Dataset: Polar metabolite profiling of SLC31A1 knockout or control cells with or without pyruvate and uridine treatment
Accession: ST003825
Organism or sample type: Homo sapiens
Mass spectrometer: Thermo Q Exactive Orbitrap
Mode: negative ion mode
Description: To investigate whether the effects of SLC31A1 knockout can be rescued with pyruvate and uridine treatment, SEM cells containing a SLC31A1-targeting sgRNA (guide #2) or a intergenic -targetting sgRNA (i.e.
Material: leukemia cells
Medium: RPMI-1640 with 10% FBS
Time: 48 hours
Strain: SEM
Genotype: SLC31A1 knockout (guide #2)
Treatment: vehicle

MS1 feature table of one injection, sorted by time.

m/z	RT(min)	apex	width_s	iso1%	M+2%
826.734	17.85	4.0e5	22	-	-
270.929	17.85	3.8e5	26	-	-
167.961	17.85	3.6e5	32	-	-
673.799	17.85	3.5e5	9	-	-
243.979	17.85	3.3e5	22	-	-
759.766	17.85	3.1e5	21	-	-
845.230	17.85	2.8e5	19	102	-
162.904	17.85	2.5e5	18	-	-
692.787	17.85	2.5e5	19	-	-
79.865	17.85	2.5e5	7	-	-
458.827	17.85	1.8e5	19	-	-
103.413	17.85	1.8e5	15	-	-
698.277	17.85	1.7e5	9	-	-
779.764	17.85	1.7e5	13	-	-
205.974	17.85	1.6e5	18	-	-
720.770	17.85	1.6e5	15	-	-
222.927	17.85	1.2e5	9	-	-
417.903	17.85	1.1e5	23	-	-
400.655	17.85	9.9e4	23	-	-
305.920	17.85	9.2e4	22	-	-
586.819	17.85	8.9e4	6	-	-
138.015	17.85	8.3e4	6	-	-
400.911	17.87	2.0e5	10	-	-
228.956	17.87	1.7e5	29	-	-
271.946	17.87	1.6e5	11	-	-
489.853	17.87	1.5e5	22	-	-
683.779	17.87	1.5e5	12	-	-
648.120	17.87	1.3e5	10	-	-
645.293	17.87	1.1e5	18	-	-
140.978	17.88	1.2e6	37	-	-
206.950	17.88	1.0e6	32	-	-
163.964	17.88	9.8e5	32	-	-
162.953	17.88	6.1e5	22	-	-
176.028	17.88	3.6e5	6	-	-
150.963	17.88	2.7e5	32	-	-
162.969	17.88	2.3e5	25	-	-
228.013	17.88	2.0e5	7	-	-
246.981	17.88	8.4e4	4	-	-
242.946	17.88	7.9e4	19	-	-
237.932	17.90	4.0e5	21	-	-
395.969	17.90	3.0e5	4	-	-
579.812	17.90	1.7e6	16	-	-
348.388	17.90	1.6e6	21	53	-
253.927	17.90	1.3e6	28	-	-
399.885	17.90	1.2e6	21	-	-
758.759	17.90	1.2e6	23	-	-
336.901	17.90	9.9e5	26	-	-
164.978	17.90	9.7e5	34	-	-
897.710	17.90	9.7e5	19	-	-
227.948	17.90	9.6e5	26	-	-
277.925	17.90	8.7e5	26	-	-
802.743	17.90	8.3e5	16	-	-
190.955	17.90	6.9e5	32	-	-
860.053	17.90	6.8e5	19	-	-
950.694	17.90	6.7e5	21	-	-
732.095	17.90	6.5e5	16	-	-
983.678	17.90	6.5e5	18	-	-
163.994	17.90	5.5e5	32	-	-
825.232	17.90	4.6e5	13	-	-
548.829	17.90	3.8e5	13	-	-
696.776	17.90	3.1e5	16	-	-
726.781	17.90	3.0e5	7	-	-
156.955	17.90	2.7e5	25	-	-
122.972	17.90	2.4e5	21	-	-
944.028	17.90	2.2e5	26	-	-
225.969	17.90	1.8e5	19	-	-
73.978	17.90	1.7e5	15	-	-
230.947	17.90	1.6e5	7	-	-
420.864	17.90	1.5e5	19	-	-
646.791	17.90	1.4e5	21	-	-
306.922	17.90	1.3e5	34	-	-
126.020	17.90	1.3e5	10	-	-
840.764	17.90	1.2e5	15	-	-
719.099	17.90	1.2e5	6	-	-
82.087	17.90	1.2e5	7	-	-
335.931	17.90	1.1e5	16	-	-
189.009	17.90	1.1e5	7	-	-
434.857	17.90	1.0e5	13	-	-
285.990	17.90	9.9e4	6	-	-
359.892	17.92	1.7e6	22	-	-
442.865	17.92	6.4e5	21	-	-
522.863	17.92	6.3e5	22	-	-
269.928	17.92	5.8e5	25	-	-
547.828	17.92	5.6e5	22	-	-
296.920	17.92	5.5e5	28	-	-
628.831	17.92	2.1e5	17	-	-
454.352	17.92	1.5e5	19	-	-
601.804	17.92	1.1e5	7	-	-
844.729	17.93	1.5e6	19	-	-
368.384	17.93	1.4e6	21	54	-
96.988	17.93	1.4e6	37	-	-
187.956	17.93	1.3e6	31	-	-
482.871	17.93	1.1e6	22	-	-
908.712	17.93	1.1e6	23	-	-
272.922	17.93	1.0e6	29	-	-
164.964	17.93	9.4e5	31	-	-
296.907	17.93	7.7e5	25	-	-
171.961	17.93	7.2e5	31	-	-
789.409	17.93	7.1e5	22	-	-
719.266	17.93	6.2e5	19	108	-
362.892	17.93	5.9e5	22	-	-
683.444	17.93	5.8e5	18	-	-
613.302	17.93	5.7e5	11	-	-
633.297	17.93	5.7e5	12	49	-
375.923	17.93	4.8e5	22	-	-
792.246	17.93	4.8e5	10	-	-
686.281	17.93	4.7e5	19	68	-
739.262	17.93	4.4e5	22	69	-
481.888	17.93	3.6e5	15	-	-
402.884	17.93	3.6e5	23	-	-
408.884	17.93	3.6e5	18	-	-
505.848	17.93	3.6e5	20	-	-
91.639	17.93	3.3e5	18	-	-
334.876	17.93	3.3e5	26	-	-
124.972	17.93	2.9e5	31	-	-
706.784	17.93	2.6e5	15	-	-
866.724	17.93	2.5e5	9	-	-
335.398	17.93	2.3e5	9	-	-
760.760	17.93	2.2e5	16	-	-
220.919	17.93	2.1e5	3	-	-
449.861	17.93	2.0e5	15	-	-
294.890	17.93	1.8e5	15	-	-
268.909	17.93	1.7e5	7	-	-
600.817	17.93	1.5e5	6	-	-
694.805	17.93	1.5e5	15	-	-
76.200	17.93	1.3e5	9	-	-
123.004	17.93	1.3e5	19	-	-
751.261	17.93	1.3e5	12	-	-
98.025	17.93	1.3e5	12	-	-
574.821	17.93	1.2e5	22	-	-
527.331	17.93	1.2e5	15	-	-
590.816	17.93	1.1e5	21	-	-
654.303	17.93	1.1e5	3	-	-
401.080	17.93	1.1e5	11	-	-
418.905	17.93	9.9e4	3	-	-
100.219	17.93	9.7e4	26	-	-
83.726	17.93	9.2e4	23	-	-
73.727	17.93	9.1e4	19	-	-
154.997	17.93	9.0e4	6	-	-
540.820	17.93	8.7e4	12	-	-
72.535	17.93	8.6e4	9	-	-
295.039	17.93	8.2e4	11	-	-
401.370	17.94	1.3e6	22	-	-
480.853	17.94	7.4e5	21	-	-
526.828	17.94	7.0e5	18	-	-
560.318	17.94	4.6e5	18	67	-
468.856	17.94	3.0e5	22	-	-
580.314	17.94	2.2e5	13	-	-
294.870	17.94	1.9e5	25	-	-
184.968	17.95	1.4e6	32	-	-
230.936	17.95	1.0e6	28	-	-
970.689	17.95	4.4e5	21	-	-
508.836	17.95	3.8e5	23	-	-
134.973	17.95	2.8e5	29	-	-
951.195	17.95	2.4e5	10	-	-
165.973	17.95	2.3e5	18	-	-
878.216	17.95	2.2e5	22	85	-
838.732	17.95	2.2e5	7	-	-
966.018	17.95	2.1e5	10	-	-
571.822	17.95	2.0e5	18	-	-
767.752	17.95	1.7e5	6	-	-
102.990	17.95	1.4e5	16	-	-
383.889	17.95	1.3e5	21	-	-
412.887	17.95	1.3e5	25	-	-
123.056	17.95	1.0e5	6	-	-
268.973	17.95	1.0e5	13	-	-
351.962	17.95	9.8e4	12	-	-
661.451	17.95	9.5e4	13	-	-
838.063	17.97	6.2e5	15	-	-
873.384	17.97	4.4e5	16	-	-
123.971	17.97	4.0e5	32	-	-
895.373	17.97	2.6e5	13	-	-
122.972	17.97	2.3e5	15	-	-
388.888	17.97	2.0e5	18	-	-
162.938	17.97	9.6e4	7	-	-
115.076	17.97	8.9e4	6	-	-
124.002	18.00	6.1e5	38	-	-
228.943	18.00	4.4e5	7	-	-
185.976	18.00	3.9e5	29	-	-
845.730	18.00	2.1e5	4	-	-
146.987	18.00	1.4e5	15	-	-
120.972	18.00	1.3e5	7	-	-
73.978	18.00	1.3e5	6	-	-
754.422	18.00	1.2e5	7	-	-
246.981	18.00	8.7e4	7	-	-
161.952	18.00	8.7e4	10	-	-
789.743	18.02	1.7e5	6	-	-
79.865	18.02	1.6e5	9	-	-
315.902	18.02	1.2e5	4	-	-
349.390	18.02	1.2e5	10	-	-
122.932	18.02	1.0e5	18	-	-
84.991	18.02	9.0e4	10	-	-
294.770	18.02	9.0e4	6	-	-
70.313	18.02	8.5e4	7	-	-
162.905	18.05	2.2e5	18	-	-
101.989	18.05	1.1e5	18	-	-
220.919	18.05	1.0e5	7	-	-
182.989	18.07	1.6e5	21	-	-
266.929	18.07	1.5e5	37	-	-
211.953	18.07	1.5e5	10	-	-
402.373	18.07	8.1e4	7	-	-
185.112	18.07	7.9e4	7	-	-
162.953	18.10	4.1e5	10	-	-
378.886	18.10	1.5e5	6	-	-
182.005	18.10	1.1e5	19	-	-
832.716	18.12	2.7e5	6	-	-
127.004	18.12	2.7e5	7	-	-
372.894	18.12	1.3e5	34	-	-
905.696	18.12	1.2e5	9	-	-
694.766	18.12	9.3e4	9	-	-
387.879	18.12	8.5e4	12	-	-
779.736	18.15	2.8e5	7	-	-
799.732	18.15	2.6e5	9	-	-
200.958	18.15	1.3e5	15	-	-
98.025	18.15	1.2e5	12	-	-
688.769	18.15	1.1e5	4	-	-
86.025	18.15	8.5e4	7	-	-
277.145	18.15	8.0e4	6	-	-
673.770	18.16	3.1e5	10	23	-
726.751	18.17	3.0e5	12	-	-
693.767	18.17	2.8e5	9	-	-
946.672	18.17	2.7e5	10	-	-
746.747	18.17	2.1e5	10	-	-
852.717	18.17	1.9e5	12	-	-
885.700	18.17	1.3e5	6	-	-
808.064	18.17	9.4e4	6	-	-
408.855	18.19	1.2e6	10	-	-
257.982	18.19	4.0e5	5	14	-
620.786	18.19	3.2e5	10	-	-
567.802	18.19	2.5e5	9	-	-
587.799	18.19	1.9e5	9	-	-
362.993	18.19	1.6e5	5	-	-
416.946	18.19	1.5e5	4	-	-
364.991	18.19	1.5e5	8	-	-
456.940	18.19	1.1e5	3	-	-
356.375	18.19	1.1e5	12	-	-
409.357	18.19	9.5e4	12	-	-
246.930	18.19	9.2e4	18	-	-
522.806	18.19	1.2e6	12	-	-
355.873	18.19	1.1e6	10	15	-
375.869	18.19	9.0e5	12	11	-
628.774	18.19	8.1e5	11	10	-
562.801	18.19	7.7e5	12	6	-
840.706	18.19	5.5e5	12	18	-
734.738	18.19	4.7e5	10	18	-
640.783	18.19	2.4e5	10	20	-
162.954	18.19	2.3e5	9	-	-
668.765	18.19	2.2e5	12	20	-
461.837	18.19	2.0e5	7	-	-
275.013	18.19	1.8e5	4	16	-
575.789	18.19	1.3e5	7	-	-
163.017	18.19	1.2e5	9	-	-
524.805	18.19	1.2e5	10	-	-
322.888	18.19	9.2e4	6	-	-
694.093	18.19	9.0e4	6	-	-
219.969	18.19	8.0e4	10	-	-
426.937	18.19	8.0e4	4	-	-
754.737	18.22	1.4e5	7	-	-
152.989	18.22	1.3e5	10	-	-
228.014	18.22	1.3e5	6	-	-
259.985	18.22	1.2e5	6	-	-
162.905	18.22	1.1e5	6	-	-
648.770	18.24	1.5e5	9	25	-
95.986	18.24	7.5e5	6	-	-
383.857	18.24	2.6e5	10	20	-
856.680	18.24	2.6e5	10	-	-
288.896	18.24	2.0e5	12	-	-
681.757	18.24	1.8e5	7	29	-
432.873	18.24	1.6e5	10	-	-
962.645	18.24	1.4e5	7	-	-
409.856	18.24	1.4e5	10	-	-
415.859	18.24	1.3e5	10	-	-
498.845	18.24	1.2e5	9	-	-
701.753	18.24	1.2e5	7	-	-
469.824	18.24	1.1e5	10	-	-
122.963	18.24	9.8e4	10	-	-
417.344	18.24	9.7e4	7	-	-
500.825	18.24	9.2e4	13	-	-
583.776	18.24	8.9e4	8	31	-
269.901	18.26	2.0e5	17	-	-
392.881	18.26	1.9e5	13	-	-
309.894	18.26	1.7e5	13	-	-
684.742	18.26	1.2e5	9	-	-
636.760	18.26	1.1e5	9	-	-
284.899	18.27	4.8e5	16	-	-
363.860	18.27	4.2e5	10	19	-
578.774	18.27	3.4e5	12	11	-
750.715	18.27	2.6e5	10	-	-
326.909	18.27	2.4e5	12	-	-
656.757	18.27	1.6e5	6	25	-
689.744	18.27	1.5e5	6	26	-
697.731	18.27	1.5e5	6	31	-
595.786	18.27	1.1e5	9	-	-
742.725	18.27	9.9e4	7	-	-
762.724	18.27	9.6e4	7	-	-
603.773	18.27	8.5e4	7	33	-
481.830	18.27	8.0e4	12	-	-
664.743	18.29	8.3e4	9	24	-
139.976	18.29	1.0e6	7	-	-
538.780	18.29	5.7e5	13	11	15
644.747	18.29	3.6e5	9	15	18
424.829	18.29	3.1e5	12	21	10
325.925	18.29	1.2e5	12	-	-
472.809	18.32	8.0e5	15	6	16
180.932	18.32	3.7e5	23	-	-
286.916	18.32	3.3e5	17	-	-
368.843	18.32	2.6e5	15	-	-
285.933	18.32	2.3e5	17	-	-
766.688	18.32	1.8e5	12	-	-
872.653	18.32	1.5e5	11	-	-
219.961	18.32	1.2e5	18	-	-
477.812	18.32	1.1e5	9	-	-
591.763	18.32	1.0e5	7	36	-
978.619	18.32	8.8e4	10	-	-
300.873	18.32	8.4e4	16	-	-
611.763	18.32	8.4e4	9	-	-
758.701	18.32	7.5e4	7	-	-
432.816	18.34	1.6e6	17	7	16
220.945	18.34	3.0e5	20	-	-
594.748	18.34	1.9e5	17	-	-
371.847	18.34	1.7e5	14	-	-
391.842	18.34	1.2e5	14	-	-
485.798	18.34	8.9e4	12	-	-
95.986	18.34	1.5e6	6	-	-
782.662	18.34	1.4e5	30	-	-
98.025	18.34	1.1e5	8	-	-
774.675	18.34	1.0e5	6	-	-
672.730	18.34	8.1e4	6	-	-
272.901	18.34	7.9e4	17	-	-
532.772	18.34	7.9e4	21	-	-
554.756	18.37	3.9e5	18	10	26
660.721	18.37	2.5e5	12	17	-
342.883	18.37	1.3e5	26	-	-
888.627	18.37	9.6e4	14	-	-
367.848	18.37	8.4e4	17	-	-
652.734	18.37	7.8e4	11	-	-
342.826	18.39	1.0e6	19	-	-
382.819	18.39	8.7e5	21	-	-
488.783	18.39	4.4e5	22	5	21
328.850	18.39	4.0e5	20	-	-
570.730	18.39	2.3e5	20	-	-
344.824	18.39	2.0e5	20	-	-
384.817	18.39	1.8e5	18	-	-
440.803	18.39	1.4e5	24	-	-
304.870	18.39	1.3e5	19	-	-
379.834	18.39	1.0e5	18	-	-
196.906	18.39	8.0e4	20	-	-
448.790	18.42	8.5e5	21	8	18
161.958	18.42	3.9e5	29	-	-
302.891	18.42	1.6e5	26	-	-
493.785	18.42	9.3e4	9	-	-
520.730	18.42	8.4e4	16	-	-
285.875	18.42	8.0e4	20	-	-
160.950	18.44	1.3e6	26	-	-
72.970	18.44	1.1e6	21	-	-
222.886	18.44	7.7e5	19	-	-
198.905	18.44	6.2e5	21	-	-
154.916	18.44	4.5e5	21	-	-
464.764	18.44	3.3e5	18	-	-
257.982	18.44	2.6e5	3	-	-
676.697	18.44	1.6e5	23	-	-
610.724	18.44	1.3e5	22	-	-
320.844	18.44	1.0e5	17	-	-
74.968	18.44	9.3e4	26	-	-
400.791	18.44	8.3e4	18	-	-
152.989	18.44	8.2e4	11	-	-
432.921	18.44	7.9e4	3	-	-
398.793	18.46	2.6e5	17	-	-
139.976	18.47	1.5e6	23	-	-
140.940	18.47	3.1e5	29	-	-
119.002	18.47	1.9e5	27	-	-
180.952	18.47	1.8e5	29	-	-
200.942	18.47	1.6e5	29	-	-
156.952	18.47	1.3e5	29	-	-
141.974	18.47	1.0e5	30	-	-
360.798	18.47	8.3e4	14	-	-
504.756	18.49	2.1e5	21	-	-
586.703	18.49	9.1e4	18	-	-
276.854	18.50	1.1e6	17	3	19
236.861	18.50	8.9e5	16	-	-
194.908	18.50	5.3e5	23	-	-
118.958	18.50	3.0e5	27	-	-
358.800	18.50	2.6e5	16	-	-
238.859	18.50	2.1e5	16	-	-
97.984	18.50	1.4e5	26	-	-
327.855	18.50	1.0e5	23	-	-
480.738	18.50	1.0e5	14	-	-
798.635	18.50	9.6e4	23	-	-
200.904	18.50	9.4e4	20	-	-
292.828	18.50	9.3e4	15	-	-
466.762	18.51	9.8e4	16	-	-
692.671	18.51	8.2e4	20	-	-
95.986	18.57	1.5e6	11	-	-
112.988	18.78	8.9e4	12	-	-
363.860	18.85	1.2e5	33	-	-
872.653	18.85	8.7e4	37	-	-
856.680	18.88	1.0e5	28	-	-
400.869	18.90	3.7e5	31	6	-
383.857	18.91	9.3e4	30	-	-
522.806	18.93	1.8e5	36	-	-
